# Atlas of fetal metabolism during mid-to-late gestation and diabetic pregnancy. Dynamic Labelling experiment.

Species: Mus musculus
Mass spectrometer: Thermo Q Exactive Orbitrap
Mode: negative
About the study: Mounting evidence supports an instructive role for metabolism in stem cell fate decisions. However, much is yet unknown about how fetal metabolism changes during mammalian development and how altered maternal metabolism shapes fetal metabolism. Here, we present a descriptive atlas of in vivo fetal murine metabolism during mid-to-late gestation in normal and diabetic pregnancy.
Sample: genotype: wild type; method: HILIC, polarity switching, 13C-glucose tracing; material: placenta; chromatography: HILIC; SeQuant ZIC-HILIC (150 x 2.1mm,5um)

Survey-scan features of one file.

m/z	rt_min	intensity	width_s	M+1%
113.023	7.10	3.7e5	53	-
247.092	7.10	3.2e5	15	-
111.007	7.10	3.0e5	44	9
181.026	7.10	2.9e5	21	-
209.029	7.10	2.5e5	56	-
328.115	7.10	2.1e5	21	-
298.112	7.10	1.9e5	12	-
124.999	7.10	1.9e5	18	-
171.005	7.14	2.3e7	21	3
88.039	7.14	9.9e6	15	3
318.094	7.14	4.6e6	21	10
197.020	7.14	4.5e6	21	5
110.984	7.14	4.1e6	12	-
78.958	7.14	3.3e6	15	-
387.163	7.14	2.7e6	15	13
130.061	7.14	2.5e6	18	4
242.078	7.14	1.3e6	18	7
368.086	7.14	1.0e6	12	-
226.047	7.14	9.5e5	21	7
192.987	7.14	9.3e5	24	3
152.042	7.14	8.3e5	18	-
152.994	7.14	8.2e5	18	-
228.080	7.14	6.7e5	15	-
112.050	7.14	6.7e5	15	5
283.112	7.14	3.9e5	15	-
428.107	7.14	3.6e5	18	14
471.149	7.14	3.4e5	12	-
291.047	7.14	2.3e5	12	-
324.056	7.14	2.3e5	15	-
793.168	7.14	2.3e5	15	40
264.035	7.14	2.3e5	12	-
217.081	7.14	2.1e5	15	-
485.182	7.14	1.9e5	12	-
179.054	7.14	1.9e5	34	-
125.016	7.19	4.8e6	18	5
98.005	7.19	1.4e6	18	4
88.039	7.24	1.0e7	27	3
96.968	7.24	2.8e6	9	-
247.038	7.24	1.1e6	12	8
183.039	7.24	4.3e5	15	-
389.131	7.24	3.9e5	12	-
285.080	7.24	2.9e5	12	-
313.127	7.24	2.4e5	12	-
169.060	7.24	2.0e5	15	-
132.029	7.29	3.2e7	15	4
115.002	7.29	2.0e6	15	3
154.010	7.29	1.8e6	12	5
114.018	7.29	1.5e6	16	4
160.060	7.29	1.1e6	15	6
287.048	7.29	9.6e5	12	9
272.053	7.29	3.6e5	12	-
168.041	7.29	2.0e5	31	-
174.039	7.35	2.8e7	16	7
130.049	7.35	3.0e6	16	4
182.057	7.35	2.6e6	34	5
301.064	7.35	7.1e5	12	8
244.058	7.35	7.0e5	34	-
156.029	7.35	5.9e5	12	-
161.044	7.35	5.3e5	19	-
188.055	7.35	3.4e5	16	-
196.021	7.35	2.1e5	12	-
102.054	7.40	5.1e6	15	-
168.026	7.40	2.6e6	12	5
147.048	7.40	1.9e6	12	12
315.079	7.40	8.5e5	12	-
104.034	7.40	4.6e5	37	-
337.061	7.40	2.8e5	12	-
383.082	7.40	2.3e5	12	-
208.019	7.40	2.1e5	12	-
351.092	7.40	1.9e5	12	-
214.047	7.45	1.1e7	30	5
273.037	7.45	5.5e6	15	7
112.039	7.45	2.4e6	15	5
190.016	7.45	5.0e5	15	-
298.022	7.45	4.5e5	15	9
236.029	7.45	4.2e5	18	-
295.018	7.45	2.0e5	12	-
300.047	7.50	1.0e6	15	9
78.958	7.55	2.0e6	16	-
110.984	7.55	1.5e6	15	-
154.010	7.60	1.2e6	16	-
287.048	7.60	6.3e5	13	-
122.984	7.60	3.5e5	34	-
74.023	7.60	3.5e5	44	-
174.039	7.65	9.9e6	13	6
171.005	7.65	6.2e6	13	3
94.979	7.65	2.0e6	16	-
334.124	7.65	1.4e6	28	12
130.049	7.65	1.1e6	13	-
274.103	7.65	5.9e5	13	10
247.038	7.65	3.8e5	13	-
192.986	7.65	2.6e5	13	-
194.003	7.65	2.1e5	16	-
558.061	7.71	3.3e5	16	18
236.076	7.71	3.3e5	28	-
487.098	7.76	1.0e6	23	16
131.081	7.76	1.0e6	16	5
428.024	7.76	9.8e5	26	11
174.087	7.76	4.4e5	16	7
429.056	7.76	3.6e5	23	11
211.000	7.76	2.3e5	31	-
147.028	7.81	7.1e6	16	5
129.018	7.81	3.3e6	16	4
117.018	7.81	2.8e6	13	4
166.028	7.81	1.8e6	16	-
73.028	7.81	2.3e5	16	-
103.038	7.81	2.2e5	16	-
337.054	7.81	2.2e5	26	-
258.037	7.81	2.0e5	26	-
323.027	7.87	2.8e6	13	10
112.039	7.87	1.3e6	16	5
232.009	7.87	8.7e5	16	5
280.102	7.87	3.0e5	26	10
210.027	7.92	3.3e6	13	4
168.989	7.92	6.2e5	13	-
192.016	7.92	4.5e5	13	-
190.016	7.92	4.3e5	13	-
120.979	7.92	3.8e5	16	-
233.076	7.92	2.5e5	26	9
421.062	7.92	2.0e5	10	-
606.071	7.97	1.8e7	23	20
302.532	7.97	4.6e6	23	19
78.957	7.97	4.2e6	13	-
145.013	7.97	1.7e6	13	5
101.023	7.97	1.5e6	13	4
628.053	7.97	1.1e6	13	20
112.050	7.97	6.1e5	33	-
563.066	7.97	5.1e5	23	18
494.045	7.97	5.1e5	23	16
111.018	7.97	4.9e5	23	-
650.035	7.97	1.9e5	13	-
613.137	8.04	3.4e6	23	24
322.043	8.04	6.8e5	36	10
243.026	8.04	3.9e5	23	-
290.087	8.04	3.6e5	23	12
193.034	8.04	3.2e5	36	8
202.071	8.04	2.0e5	26	10
303.011	8.09	9.5e5	26	5
482.126	8.09	4.3e5	20	16
219.061	8.09	2.2e5	17	-
373.028	8.09	2.0e5	13	-
241.959	8.09	2.0e5	23	-
426.020	8.14	1.2e7	23	11
346.054	8.14	8.6e5	23	12
448.002	8.14	4.1e5	23	11
94.979	8.20	2.2e6	63	-
134.046	8.20	5.7e5	26	7
291.082	8.20	2.0e5	20	14
140.010	8.26	2.6e7	26	2
78.958	8.26	8.1e6	26	-
333.058	8.26	2.7e6	13	10
281.030	8.26	1.0e6	23	-
161.992	8.26	5.6e5	26	-
314.017	8.26	5.3e5	26	9
219.977	8.26	3.7e5	23	-
180.003	8.26	1.8e5	26	-
229.010	8.31	1.4e6	26	6
237.987	8.31	1.0e6	13	-
259.969	8.31	7.4e5	20	-
122.905	8.31	4.5e5	26	-
400.988	8.31	2.2e5	13	-
140.916	8.31	1.9e5	26	-
347.038	8.36	1.1e6	23	11
133.013	8.42	4.3e7	13	5
115.002	8.42	9.9e6	13	4
275.020	8.42	6.5e5	13	9
308.991	8.42	1.9e5	13	-
274.140	8.47	1.1e6	20	11
560.137	8.47	6.2e5	23	20
279.565	8.47	2.2e5	23	18
445.051	8.53	1.5e6	20	13
207.013	8.53	1.1e6	13	6
194.945	8.53	7.4e5	13	-
176.934	8.53	6.7e5	26	-
216.927	8.53	4.8e5	23	-
314.904	8.53	2.3e5	17	-
118.950	8.53	2.3e5	36	-
198.916	8.53	2.3e5	33	-
124.006	8.58	7.9e5	13	-
152.001	8.58	2.8e5	13	-
195.991	8.58	2.8e5	13	-
259.021	8.64	3.6e6	26	7
629.132	8.64	8.6e5	20	22
321.062	8.69	6.7e5	13	-
240.546	8.69	4.3e5	23	17
504.082	8.69	2.6e5	20	18
482.100	8.75	3.1e6	23	17
241.011	8.75	2.7e6	27	6
236.987	8.75	3.2e5	13	-
299.014	8.75	2.5e5	17	-
277.032	8.75	2.3e5	17	-
179.055	8.80	1.2e7	17	6
161.044	8.80	1.9e6	20	6
289.032	8.80	9.3e5	24	7
359.118	8.80	4.9e5	13	14
367.103	8.80	4.3e5	13	-
201.037	8.80	3.9e5	17	-
601.136	8.80	2.9e5	24	18
289.114	8.80	2.9e5	20	11
535.034	8.80	2.7e5	23	13
